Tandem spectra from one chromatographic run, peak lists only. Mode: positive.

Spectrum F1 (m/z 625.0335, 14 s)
```text
331.9576(3)
393.9706(5)
415.9683(4)
455.9866(4)
475.9942(4)
477.9883(6)
540.0049(15)
541.0081(6)
558.0119(5)
622.0286(100)
623.0306(36)
```

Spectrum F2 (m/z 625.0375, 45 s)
```text
393.9708(5)
413.9752(3)
415.9716(3)
455.9886(4)
475.9908(4)
477.9893(6)
540.0058(14)
541.0060(4)
558.0149(6)
622.0284(100)
623.0306(35)
```

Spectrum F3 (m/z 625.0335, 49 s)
```text
393.9714(4)
455.9862(5)
475.9930(3)
477.9882(7)
540.0049(14)
541.0059(5)
558.0165(5)
622.0291(100)
623.0304(42)
```

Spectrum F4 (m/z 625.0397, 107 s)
```text
351.9591(3)
415.9710(4)
455.9881(4)
475.9914(5)
477.9893(6)
540.0056(16)
541.0078(4)
558.0144(5)
622.0287(100)
623.0315(35)
```

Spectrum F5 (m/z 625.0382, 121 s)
```text
331.9534(3)
393.9712(4)
455.9862(4)
475.9931(4)
477.9890(7)
540.0054(14)
541.0071(4)
558.0164(5)
622.0291(100)
623.0315(33)
```

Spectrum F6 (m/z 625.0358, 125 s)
```text
289.9440(3)
393.9709(5)
413.9775(3)
455.9855(3)
475.9940(4)
477.9898(8)
540.0059(14)
541.0098(5)
558.0152(7)
622.0289(100)
623.0312(37)
```

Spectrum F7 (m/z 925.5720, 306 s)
```text
101.0775(10)
102.0583(8)
120.0811(13)
121.0873(9)
129.1017(13)
136.0843(15)
152.0912(9)
169.1121(8)
197.1306(8)
199.1182(8)
215.1329(8)
222.1339(15)
223.0919(8)
226.1204(8)
245.1304(16)
260.1076(8)
267.1141(8)
294.9679(10)
313.1613(8)
314.2021(9)
339.2117(8)
354.1151(8)
458.1983(8)
459.7570(8)
483.1966(8)
590.8431(8)
661.3394(8)
662.7817(8)
664.3230(8)
691.8960(8)
889.5378(8)
891.4775(8)
912.3835(8)
922.0089(100)
923.0081(39)
924.0072(9)
```

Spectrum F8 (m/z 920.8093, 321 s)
```text
101.0667(40)
102.0575(46)
110.0739(43)
124.9700(39)
130.1084(38)
136.0750(37)
139.1203(40)
187.1035(43)
188.1063(40)
197.0898(40)
198.1265(45)
214.1225(41)
226.1201(100)
226.1636(51)
227.1691(44)
229.1241(41)
230.1125(40)
233.1308(45)
243.1104(37)
245.1345(40)
262.1281(39)
278.1285(38)
299.9700(38)
322.0946(40)
336.9312(40)
349.1836(40)
358.2043(43)
375.6923(40)
416.8676(38)
465.2119(39)
500.2815(45)
540.2601(38)
597.2531(41)
687.3809(38)
756.4132(46)
790.0005(64)
```

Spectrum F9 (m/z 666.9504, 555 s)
```text
87.0448(100)
99.0822(66)
108.0871(46)
117.0897(72)
125.0146(43)
137.0555(39)
145.0867(63)
157.1261(44)
177.0117(41)
184.8867(74)
189.1321(53)
203.1286(81)
224.0492(45)
226.9515(63)
235.1447(51)
243.1181(42)
251.0922(41)
258.0282(51)
261.1651(57)
278.2115(48)
283.2557(42)
305.9419(48)
309.2714(69)
311.1865(46)
315.2710(50)
337.8954(46)
355.8570(50)
414.8330(39)
417.2481(74)
441.3160(39)
443.1343(51)
533.3436(46)
586.7053(40)
647.4141(41)
648.2727(47)
649.4215(42)
```

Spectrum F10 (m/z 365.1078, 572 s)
```text
90.9785(11)
123.0800(8)
136.0826(11)
137.1397(10)
143.0853(8)
146.0754(8)
148.1198(8)
149.0262(7)
153.0692(8)
158.9648(13)
162.0863(8)
162.9948(7)
168.0881(7)
179.8428(6)
184.1711(8)
184.8885(23)
185.0492(14)
204.0779(7)
217.1884(7)
226.9514(8)
251.1466(8)
261.2738(10)
266.1773(8)
280.1023(7)
280.2187(8)
296.2234(7)
297.1273(7)
300.2054(10)
305.1438(8)
319.1168(9)
325.1748(8)
325.2179(8)
335.1798(9)
345.1701(7)
363.1962(9)
365.1089(100)
```

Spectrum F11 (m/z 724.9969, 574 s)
```text
58.0130(21)
71.0023(19)
87.0453(100)
88.0489(26)
117.0924(22)
119.0996(18)
148.9878(18)
157.1222(18)
172.0996(18)
174.8854(28)
175.1312(20)
200.1260(22)
200.9616(19)
203.1294(49)
216.9260(23)
226.9616(18)
233.1800(19)
261.1731(47)
262.1820(22)
271.2652(19)
274.1013(19)
279.1862(20)
289.0873(18)
320.8323(18)
341.1994(27)
366.8977(18)
387.7740(18)
400.2408(19)
475.2981(23)
515.3232(25)
516.4474(19)
647.4030(20)
649.4196(25)
704.4883(24)
705.4717(19)
707.4655(23)
```

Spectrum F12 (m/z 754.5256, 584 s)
```text
87.0449(83)
99.0837(38)
100.0258(49)
100.0874(33)
107.9659(34)
109.0622(32)
117.1006(35)
132.0585(34)
175.1337(30)
184.8942(37)
200.1233(55)
200.9541(31)
203.1333(84)
204.1316(54)
229.1465(36)
233.1809(70)
244.9912(30)
255.1654(37)
259.1316(32)
261.1483(31)
261.1780(100)
267.0500(30)
284.8193(33)
284.9614(30)
313.8548(30)
341.2032(55)
343.2305(33)
365.1087(31)
424.7972(31)
432.7950(31)
444.8163(32)
544.1194(39)
649.4163(39)
656.9200(37)
659.4750(31)
670.9747(35)
```

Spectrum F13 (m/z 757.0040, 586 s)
```text
87.0479(16)
89.0521(8)
117.0906(8)
145.0889(8)
184.8980(8)
200.1240(10)
203.1322(26)
216.9260(14)
226.9588(14)
228.2075(8)
243.2798(9)
255.1599(10)
258.1732(10)
284.8240(14)
293.0434(9)
299.0836(9)
324.8954(8)
359.2067(20)
367.1704(10)
371.2382(12)
395.9968(8)
416.2493(8)
417.2419(14)
418.8367(8)
429.2789(8)
533.3426(8)
545.3748(8)
591.3821(15)
619.4127(8)
650.4194(8)
683.9509(9)
733.5045(16)
734.4848(13)
754.0268(9)
755.4573(10)
757.0020(100)
```

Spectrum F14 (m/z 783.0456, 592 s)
```text
87.0456(100)
99.0797(11)
115.0739(11)
117.0962(14)
118.0937(15)
139.0778(13)
145.0878(11)
155.1140(11)
175.1349(12)
200.1209(13)
203.1302(17)
216.1755(12)
218.9403(12)
229.1452(11)
229.1753(11)
243.9530(11)
262.1674(12)
311.2997(11)
319.2233(17)
320.2185(14)
331.2356(12)
334.2198(11)
347.2600(11)
349.2669(13)
350.8077(11)
352.8051(18)
359.2111(16)
360.9878(11)
365.1179(16)
389.0887(13)
399.2371(15)
446.7131(12)
521.4225(12)
527.6824(15)
648.7224(12)
780.5216(13)
```

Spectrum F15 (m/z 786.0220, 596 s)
```text
76.0456(10)
87.0461(33)
88.0476(11)
115.0787(13)
129.9993(14)
140.8864(10)
186.1260(10)
200.1306(11)
203.1365(10)
213.0015(11)
216.9214(11)
226.9541(17)
232.8948(13)
255.1598(29)
261.1782(14)
262.9502(12)
276.2000(11)
282.1385(11)
341.1990(16)
342.2295(14)
344.7689(12)
363.2802(11)
425.3135(10)
461.8850(11)
473.2711(10)
475.2451(11)
475.2918(16)
591.3762(18)
649.4241(11)
652.0532(11)
762.5251(11)
763.0297(18)
763.5521(12)
765.5140(13)
765.7144(11)
786.0270(100)
```

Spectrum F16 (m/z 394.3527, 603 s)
```text
60.9244(1)
90.9770(2)
101.0645(1)
119.0746(1)
134.0993(23)
135.1035(3)
158.9668(2)
161.0197(1)
172.0977(2)
179.0756(1)
184.8960(1)
185.8933(1)
226.9556(1)
261.7434(1)
282.2264(1)
322.2583(4)
323.2648(4)
324.2647(2)
355.2548(2)
380.8330(1)
394.3536(100)
```

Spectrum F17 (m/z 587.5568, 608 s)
```text
46.9541(5)
89.0616(6)
90.9816(7)
117.0873(5)
140.0715(5)
158.9672(7)
159.0005(4)
175.1260(4)
216.9284(8)
226.9532(12)
262.1905(5)
283.2686(4)
284.8130(11)
294.9432(4)
295.1335(8)
330.6613(5)
334.2386(5)
344.8459(5)
347.2643(4)
366.8890(4)
369.7923(5)
371.2578(5)
375.2172(5)
380.7397(7)
409.2793(6)
415.2771(4)
417.0126(5)
422.7927(6)
453.2032(4)
519.4236(5)
521.2510(5)
529.2234(6)
542.4785(5)
543.4355(7)
585.4107(6)
587.5576(100)
```

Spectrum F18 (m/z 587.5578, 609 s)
```text
68.9030(3)
82.9458(3)
83.0853(4)
90.9784(4)
115.0997(4)
117.0916(3)
132.9925(3)
159.9746(3)
175.0341(3)
175.9663(3)
184.9892(3)
191.0283(4)
214.9881(3)
216.9287(3)
231.2116(3)
258.2657(3)
282.8273(3)
284.9004(4)
287.1596(5)
315.1970(4)
329.1811(3)
365.1093(5)
385.3384(3)
401.3915(3)
403.1298(3)
431.6594(3)
468.0540(3)
475.3675(3)
485.3049(3)
501.3134(3)
548.6369(3)
563.3807(5)
584.5984(3)
585.4446(4)
587.5574(100)
```

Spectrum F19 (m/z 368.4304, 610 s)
```text
95.0846(5)
97.0993(4)
107.9712(6)
109.0998(5)
123.1169(6)
125.9898(4)
137.1020(4)
147.1267(7)
158.1020(5)
159.0081(6)
164.9574(5)
173.0593(5)
177.0597(6)
184.9012(5)
201.1662(5)
205.1555(5)
232.1284(5)
235.1364(7)
237.1096(5)
239.0972(4)
264.2514(6)
268.2670(8)
274.2253(5)
277.1529(4)
285.1891(5)
291.3076(4)
300.1956(4)
311.1286(5)
314.3628(6)
324.1691(4)
324.3346(6)
324.3731(5)
327.2453(6)
329.2315(5)
353.3437(6)
368.4313(100)
```

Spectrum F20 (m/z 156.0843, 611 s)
```text
104.0499(9)
115.0572(9)
120.0811(8)
128.0647(8)
129.0755(9)
130.0858(7)
131.0557(6)
143.0707(8)
145.8949(6)
154.0666(15)
156.0839(100)
```

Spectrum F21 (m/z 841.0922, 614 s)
```text
54.8965(17)
87.0469(100)
87.0612(32)
88.0533(14)
115.0793(22)
117.0921(36)
118.1070(16)
145.0882(18)
177.1152(15)
200.1258(47)
203.1312(70)
226.9542(26)
229.1499(28)
233.1770(48)
255.1580(17)
258.1700(21)
261.1753(53)
292.2203(20)
298.9778(20)
319.2184(16)
356.9926(16)
357.2030(17)
359.2058(13)
417.2592(26)
418.2529(17)
429.2854(21)
475.2923(19)
533.0078(14)
533.3302(15)
649.4255(19)
707.4603(16)
766.5256(13)
823.5403(14)
827.3384(15)
839.5375(13)
```

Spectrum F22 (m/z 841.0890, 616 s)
```text
87.0459(76)
107.9691(48)
115.0790(26)
117.0920(63)
161.0878(24)
175.1336(27)
197.1183(38)
200.1250(24)
203.1348(100)
205.1070(41)
207.1453(25)
221.1376(37)
229.1442(49)
233.1828(36)
234.1790(27)
261.1736(30)
284.8131(24)
291.2200(29)
313.0776(30)
321.2302(28)
342.2596(28)
349.2602(24)
371.2464(35)
374.2784(27)
399.2381(34)
417.2502(53)
418.2612(23)
475.2935(33)
533.3376(24)
545.9349(23)
649.4247(24)
765.4959(26)
820.5764(44)
821.0663(34)
821.5651(32)
```

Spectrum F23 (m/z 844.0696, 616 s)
```text
87.0456(31)
101.0984(10)
117.0959(13)
130.0063(9)
145.0899(21)
149.9881(12)
189.1762(11)
200.1243(10)
203.1302(18)
204.1359(11)
226.9613(11)
229.1508(10)
235.1760(11)
319.2259(9)
327.2003(11)
342.1897(9)
359.2105(12)
378.1571(10)
417.2511(27)
417.3254(12)
431.2134(11)
456.2342(11)
467.3403(10)
475.2925(14)
591.3911(10)
619.5323(13)
622.4203(9)
649.4208(11)
667.4483(10)
731.4218(10)
765.5082(12)
769.7808(11)
821.0701(25)
822.5456(10)
824.5777(9)
844.0697(100)
```

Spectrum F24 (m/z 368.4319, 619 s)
```text
106.9492(5)
107.9713(6)
123.0840(15)
128.9569(5)
135.0037(6)
138.1001(6)
147.1196(5)
148.9481(9)
148.9811(6)
149.9882(6)
159.8013(7)
162.9970(5)
168.1498(5)
173.0935(6)
173.1511(6)
184.8911(18)
185.1002(7)
197.0823(5)
205.1301(5)
207.0992(5)
217.0480(5)
231.1021(9)
249.1099(6)
253.0977(5)
255.1828(6)
265.1346(5)
266.2038(5)
268.2661(10)
293.2552(6)
309.8784(7)
324.3264(10)
327.2242(7)
327.2501(9)
353.1648(6)
366.8553(5)
368.4318(100)
```

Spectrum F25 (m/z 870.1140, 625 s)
```text
87.0457(100)
107.9776(19)
117.0918(40)
145.0885(41)
157.1257(26)
173.9761(17)
175.1376(38)
189.1246(18)
200.1232(37)
203.1340(80)
206.1422(18)
209.0233(18)
217.1097(17)
226.9570(82)
233.1728(26)
255.1857(17)
258.1719(33)
261.1747(26)
287.1902(17)
291.2225(26)
298.9850(20)
306.0832(17)
319.2188(30)
349.2635(18)
359.2145(23)
418.2648(18)
457.2853(49)
475.2925(33)
533.3368(20)
535.9222(17)
573.3689(21)
702.5016(27)
750.0774(19)
765.5507(19)
850.6005(26)
```

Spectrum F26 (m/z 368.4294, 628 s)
```text
90.9780(4)
107.0686(5)
107.9773(8)
118.9729(4)
120.9913(6)
124.0873(5)
135.0038(8)
148.9919(7)
153.0789(5)
156.0991(7)
163.0007(5)
172.1228(5)
185.8963(5)
187.0826(7)
196.1181(5)
199.0996(5)
217.0775(4)
218.9971(6)
232.0773(5)
232.1016(5)
232.9897(4)
251.1284(5)
255.1386(5)
268.2610(5)
284.2136(5)
285.2299(4)
291.1216(4)
299.1638(6)
320.1736(5)
324.2449(5)
324.3344(13)
326.2776(5)
352.3064(5)
366.1174(4)
366.1964(4)
368.4319(100)
```

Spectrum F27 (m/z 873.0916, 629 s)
```text
87.0458(55)
100.0838(22)
128.9593(23)
158.9671(25)
200.1271(47)
203.1324(53)
203.1535(27)
215.1634(26)
224.1010(31)
226.9552(46)
227.9352(25)
231.1335(21)
256.1649(22)
258.1657(23)
261.1685(21)
279.1824(30)
284.9696(25)
319.2246(29)
363.1794(24)
379.8878(24)
391.9973(24)
399.2379(27)
399.2724(22)
419.0010(25)
430.2654(22)
430.9187(33)
465.3666(22)
515.3193(29)
640.4131(22)
673.1469(23)
766.5093(23)
821.0794(21)
829.6170(22)
843.5942(23)
870.1155(23)
873.0932(100)
```

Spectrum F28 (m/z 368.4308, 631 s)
```text
83.0546(10)
86.0689(9)
90.9768(12)
94.0909(12)
96.0875(10)
124.0895(8)
124.9702(10)
135.0048(12)
135.1170(8)
138.0955(8)
145.0990(8)
148.9861(13)
151.1201(9)
161.0225(8)
163.0007(36)
164.0077(10)
165.0939(8)
184.8907(17)
184.9138(7)
199.0042(7)
208.1821(10)
228.0432(7)
232.9047(9)
233.0352(7)
241.0442(16)
243.2094(9)
268.1372(9)
268.3065(8)
293.1635(10)
322.2077(9)
324.2412(8)
324.3382(9)
325.3339(8)
365.1632(9)
366.3836(7)
368.4327(100)
```

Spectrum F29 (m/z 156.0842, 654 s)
```text
77.0407(14)
80.0532(22)
88.0796(11)
104.0532(25)
110.0739(7)
121.0919(9)
128.0658(12)
129.0796(8)
141.0640(5)
142.0668(10)
145.0703(13)
154.0681(10)
154.0939(8)
156.0845(100)
```

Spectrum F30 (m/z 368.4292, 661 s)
```text
87.0434(12)
109.0687(11)
109.1040(11)
121.0043(13)
132.9857(9)
138.9751(11)
148.9844(27)
159.9873(11)
162.9982(31)
165.0938(10)
168.1059(15)
172.1011(9)
173.1039(10)
184.8908(11)
185.8934(11)
196.1206(9)
207.0505(12)
212.1298(10)
217.0889(9)
231.1060(10)
233.1139(9)
235.1304(9)
236.1038(11)
240.0851(10)
269.1176(11)
277.1431(9)
283.0916(11)
285.1221(14)
285.2228(10)
294.2090(9)
299.1256(9)
301.1437(9)
304.0517(9)
311.1603(9)
325.2188(16)
368.4294(100)
```

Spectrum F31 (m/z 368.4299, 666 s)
```text
101.0564(11)
107.9649(9)
113.0572(12)
122.9934(10)
135.0035(9)
137.0972(8)
137.1414(9)
148.9818(9)
162.9982(14)
170.1039(8)
170.9450(9)
170.9995(11)
186.1318(8)
206.1303(9)
211.0192(15)
223.1254(9)
230.9879(13)
231.1118(9)
236.0699(8)
237.1370(9)
241.0992(8)
244.0186(10)
250.0862(9)
253.8695(8)
265.1018(10)
268.1171(9)
301.1841(8)
321.1660(9)
324.3302(8)
325.3367(11)
327.2411(9)
327.7002(9)
329.2386(8)
331.1530(9)
334.2858(8)
368.4301(100)
```

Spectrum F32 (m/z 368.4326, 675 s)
```text
78.0174(5)
120.9913(6)
135.0015(6)
148.9846(6)
149.0962(8)
158.0847(8)
158.9707(9)
163.0007(14)
164.0065(7)
164.9611(6)
174.9370(8)
176.1565(5)
179.0706(5)
179.1052(8)
184.9841(7)
185.0598(5)
219.1030(5)
224.0116(5)
231.0972(5)
256.2479(7)
299.1294(5)
299.2428(7)
303.1550(5)
309.1687(5)
321.1910(5)
323.2290(6)
324.3235(5)
324.3486(5)
335.1484(6)
335.3013(9)
338.3402(5)
343.6959(7)
361.6542(5)
366.2770(6)
368.4326(100)
```

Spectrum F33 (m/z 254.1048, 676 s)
```text
63.9097(11)
83.0890(12)
87.0156(9)
87.0472(100)
89.0485(7)
100.0757(12)
101.0611(28)
101.9758(7)
102.0622(9)
107.0478(7)
112.0746(12)
126.0925(10)
128.1455(7)
133.1003(11)
137.0601(8)
144.9719(6)
167.1099(11)
169.0919(7)
171.0725(8)
172.0990(68)
173.1029(13)
179.0943(6)
182.1034(8)
184.8892(7)
186.1167(9)
194.0826(9)
204.0211(5)
212.2377(19)
214.2630(7)
224.2018(6)
254.1029(8)
```

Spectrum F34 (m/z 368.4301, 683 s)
```text
108.0455(7)
126.0545(9)
130.9259(6)
134.0675(6)
143.9994(7)
148.9856(12)
149.0620(8)
153.1376(9)
160.1104(7)
163.0034(13)
179.1075(9)
189.0723(7)
221.0814(6)
231.0635(7)
233.0743(7)
233.9825(7)
235.1425(7)
244.1523(6)
245.0850(6)
249.1410(8)
257.9878(6)
268.2735(7)
279.1719(8)
286.2273(8)
287.2034(6)
309.1542(6)
321.1554(6)
322.1786(7)
323.1606(7)
323.1999(7)
323.3822(9)
325.1791(7)
327.2256(6)
327.2615(8)
335.3007(7)
368.4314(100)
```

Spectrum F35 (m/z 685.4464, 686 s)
```text
200.1216(1)
221.0076(1)
226.9570(1)
242.9270(1)
243.9424(1)
272.7198(1)
284.9609(1)
295.1576(1)
329.0585(1)
348.1505(1)
374.1170(1)
408.3874(1)
417.2525(1)
429.2963(1)
447.4036(1)
466.8121(1)
478.0455(1)
496.2753(1)
497.2772(1)
534.1235(1)
547.3667(1)
549.4180(1)
552.3517(1)
553.3438(1)
554.3523(1)
588.6235(1)
603.4152(1)
608.4126(1)
609.4141(1)
611.3466(1)
640.0953(1)
649.4162(1)
665.4741(1)
678.0284(1)
682.2171(1)
685.4463(100)
```

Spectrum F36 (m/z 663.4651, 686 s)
```text
90.9835(10)
117.0974(13)
136.0705(11)
147.1195(23)
158.9673(33)
200.1234(11)
200.9605(10)
226.9554(35)
243.9381(11)
291.2347(12)
293.2414(10)
307.1200(10)
313.2114(10)
327.0833(13)
363.1788(11)
383.1463(29)
391.2021(10)
392.8867(10)
435.2683(10)
439.2083(30)
440.2038(14)
442.4475(10)
480.8050(11)
484.6746(10)
495.2697(100)
496.2745(31)
497.2867(25)
498.2871(11)
545.3780(10)
551.3352(50)
552.3362(30)
598.8776(11)
607.3998(34)
608.4011(16)
621.4787(10)
663.4601(43)
```

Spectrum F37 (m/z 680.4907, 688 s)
```text
148.9929(7)
175.1340(5)
184.9865(5)
216.9717(6)
242.9889(5)
243.9438(5)
251.0523(6)
294.9765(6)
299.9787(6)
327.0890(7)
355.0909(5)
364.1833(5)
383.1447(9)
399.2465(5)
439.2137(18)
440.2159(11)
479.1630(7)
495.2721(100)
496.2787(27)
497.2979(8)
527.4234(5)
551.3375(56)
552.3410(21)
553.3472(5)
598.1334(5)
607.4007(51)
608.4044(24)
609.4095(6)
623.0206(5)
663.4589(29)
664.4691(16)
665.4750(10)
677.4290(10)
677.4959(6)
678.4178(5)
678.4390(5)
```

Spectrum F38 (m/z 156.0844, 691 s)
```text
77.0390(9)
104.0500(8)
115.0551(7)
122.0936(8)
126.1306(7)
127.0543(8)
128.0637(12)
129.0753(11)
130.0894(9)
133.8629(7)
138.1259(5)
143.0774(10)
145.1684(4)
154.0746(17)
154.1456(7)
156.0826(100)
```

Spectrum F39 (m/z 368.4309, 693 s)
```text
83.0854(8)
111.0542(7)
127.0768(8)
135.0084(6)
148.9810(7)
159.0835(8)
163.0020(31)
165.0658(7)
177.0943(6)
179.0706(12)
184.8921(6)
195.1421(6)
200.0375(8)
216.9252(7)
217.0887(8)
220.9754(7)
231.0952(6)
233.0807(7)
235.0179(6)
237.1147(9)
239.0546(6)
251.1567(7)
251.1882(10)
258.1702(6)
275.1218(6)
284.1632(8)
293.1465(7)
299.1225(7)
301.1578(7)
305.0268(9)
306.1005(6)
312.9550(8)
324.3354(10)
325.1438(6)
335.2903(6)
368.4301(100)
```

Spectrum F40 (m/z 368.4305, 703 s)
```text
90.9778(10)
107.9670(10)
123.0463(7)
131.0101(10)
135.0059(7)
148.9873(20)
163.0081(20)
168.9884(7)
171.0126(8)
173.1377(9)
175.0340(6)
177.0199(6)
186.2213(7)
187.0333(13)
207.0246(7)
219.0582(6)
227.2779(6)
227.9617(10)
231.0635(6)
231.0967(7)
234.1163(6)
235.0967(10)
235.1393(11)
257.1200(8)
274.1923(7)
293.1697(7)
302.1515(8)
303.2201(6)
320.1638(8)
322.6925(9)
323.1319(7)
323.1998(6)
324.3259(9)
327.2305(8)
344.2667(8)
368.4318(100)
```

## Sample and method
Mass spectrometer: maXis
Study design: Untargeted LC-MS metabolomics of human breast milk samples to detect maternal drugs and dietary compounds in milk. The runs are milk samples from mothers plus blanks; there is no experimental group design.
Sample: run type: blank; method: RPLC positive mode, maXis impact HD
Study: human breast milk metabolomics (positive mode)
